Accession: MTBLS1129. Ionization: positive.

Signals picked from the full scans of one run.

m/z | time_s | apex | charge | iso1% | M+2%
236.999 | 175 | 5.0e3 | - | - | -
317.128 | 175 | 5.0e3 | 3 | 60 | -
716.370 | 175 | 4.7e3 | 1 | 45 | -
273.955 | 175 | 4.7e3 | - | - | -
394.863 | 175 | 4.5e3 | - | - | -
471.259 | 176 | 2.6e4 | - | - | -
471.010 | 176 | 2.3e4 | 2 | 44 | -
406.677 | 176 | 2.2e4 | - | - | -
475.185 | 176 | 1.7e4 | 2 | 43 | -
448.727 | 176 | 1.3e4 | - | - | -
895.443 | 176 | 1.2e4 | 1 | 42 | -
388.169 | 176 | 1.2e4 | 2 | 36 | -
471.508 | 176 | 1.1e4 | - | - | -
627.675 | 176 | 1.1e4 | 3 | 101 | -
470.258 | 176 | 1.0e4 | - | - | -
467.199 | 176 | 9.8e3 | 2 | 59 | -
428.234 | 176 | 8.4e3 | 2 | 73 | -
426.115 | 176 | 7.4e3 | - | - | -
399.152 | 176 | 7.3e3 | 2 | 51 | -
471.761 | 176 | 6.3e3 | - | - | -
299.487 | 176 | 5.2e3 | - | - | -
813.274 | 176 | 4.9e3 | - | - | -
572.815 | 176 | 4.8e3 | - | - | -
565.334 | 176 | 4.2e3 | - | - | -
564.319 | 176 | 2.6e4 | 2 | 58 | -
477.919 | 176 | 1.3e4 | 3 | 80 | -
756.865 | 176 | 8.3e3 | - | - | -
640.336 | 176 | 6.8e3 | - | - | -
232.927 | 176 | 5.4e3 | - | - | -
640.142 | 176 | 4.5e3 | - | - | -
528.788 | 176 | 8.2e3 | 2 | 57 | -
541.289 | 176 | 7.3e3 | 2 | 53 | -
591.287 | 176 | 4.8e3 | 2 | 74 | -
389.201 | 176 | 4.2e3 | 3 | 81 | -
514.806 | 177 | 1.9e4 | 2 | 62 | -
690.784 | 177 | 1.6e4 | - | - | -
441.269 | 177 | 9.9e3 | - | - | -
618.825 | 177 | 6.6e3 | 2 | 90 | -
661.317 | 177 | 5.1e3 | 2 | 48 | -
413.219 | 177 | 4.5e3 | - | - | -
